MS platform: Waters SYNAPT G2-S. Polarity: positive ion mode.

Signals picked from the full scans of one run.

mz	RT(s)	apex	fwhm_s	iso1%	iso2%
128.071	59	1.4e3	32	-	-
313.086	59	1.3e3	17	-	-
228.086	59	1.2e3	20	-	-
172.040	59	7.8e2	28	-	-
326.131	59	7.6e2	20	-	-
261.988	59	7.2e2	28	-	-
247.076	59	7.0e2	24	-	-
358.106	59	6.0e2	25	-	-
171.114	63	3.5e3	12	-	-
255.074	63	3.5e3	25	-	-
222.074	63	3.3e3	25	-	-
184.097	63	3.0e3	17	-	-
224.067	63	2.9e3	20	-	-
311.074	63	2.8e3	12	-	-
383.094	63	2.8e3	20	-	-
180.102	63	2.3e3	20	-	-
240.085	63	2.0e3	20	-	-
172.097	63	1.8e3	20	-	-
357.104	63	1.3e3	15	-	-
169.060	63	1.2e3	33	-	-
263.075	63	1.2e3	32	-	-
156.989	63	1.1e3	33	-	-
172.061	63	1.1e3	20	-	-
128.046	63	8.7e2	20	-	-
173.961	63	7.6e2	20	-	-
336.121	63	7.2e2	20	-	-
195.112	63	6.0e2	15	-	-
181.098	66	3.5e3	20	-	-
274.103	66	3.4e3	28	-	-
303.070	66	3.2e3	15	-	-
143.034	66	2.8e3	15	-	-
321.976	66	2.4e3	24	-	-
311.123	66	2.2e3	20	-	-
256.092	66	2.1e3	24	-	-
213.037	66	2.0e3	12	-	-
241.093	66	1.8e3	15	-	-
379.086	66	1.8e3	24	-	-
269.161	66	1.8e3	20	-	-
194.080	66	1.7e3	20	-	-
227.139	66	1.7e3	15	-	-
213.124	66	1.7e3	32	-	-
122.026	66	1.7e3	24	-	-
123.056	66	1.7e3	12	-	-
375.186	66	1.2e3	20	-	-
287.101	66	1.0e3	53	-	-
406.169	66	1.0e3	20	-	-
260.075	66	9.5e2	12	-	-
288.088	66	6.4e2	28	-	-
179.082	66	4.0e2	28	-	-
310.101	71	2.8e3	12	-	-
149.024	71	2.5e3	16	-	-
267.077	71	2.3e3	23	-	-
198.075	71	2.2e3	20	-	-
366.178	71	2.1e3	25	-	-
288.120	71	2.1e3	16	-	-
213.088	71	1.5e3	20	-	-
229.032	71	1.5e3	40	-	-
281.075	71	1.4e3	28	-	-
406.096	71	1.3e3	28	-	-
167.032	71	1.3e3	48	-	-
152.058	71	1.1e3	40	-	-
339.068	71	7.3e2	20	-	-
276.180	71	6.2e2	20	-	-
221.065	74	3.2e3	25	-	-
169.097	74	2.3e3	16	-	-
185.092	74	1.5e3	16	-	-
164.108	74	1.4e3	28	-	-
253.074	74	1.1e3	16	-	-
301.053	74	9.8e2	21	-	-
104.071	79	3.4e3	16	-	-
143.082	79	3.1e3	13	-	-
136.932	79	2.6e3	40	-	-
131.051	79	1.6e3	25	-	-
164.931	79	1.3e3	16	-	-
294.106	79	1.1e3	25	-	-
309.082	79	5.9e2	36	-	-
139.989	79	5.1e2	20	-	-
217.017	83	2.6e3	13	-	-
365.046	83	2.5e3	13	-	-
176.069	83	2.4e3	16	-	-
199.058	83	2.2e3	25	-	-
108.045	83	2.0e3	16	-	-
234.043	83	2.0e3	16	-	-
234.086	83	1.7e3	20	-	-
210.050	83	1.5e3	20	-	-
118.066	83	1.5e3	25	-	-
359.037	83	1.3e3	25	-	-
187.058	87	3.2e3	15	-	-
186.056	87	3.0e3	15	-	-
251.137	87	2.6e3	20	-	-
273.059	87	2.3e3	28	-	-
210.076	87	2.2e3	20	-	-
423.090	87	1.8e3	15	-	-
230.115	87	1.7e3	32	-	-
429.098	87	1.5e3	36	-	-
302.067	87	7.6e2	12	-	-
157.015	87	6.5e2	20	-	-
379.064	87	5.1e2	15	-	-
158.061	91	3.8e3	16	-	-
110.061	91	3.8e3	20	-	-
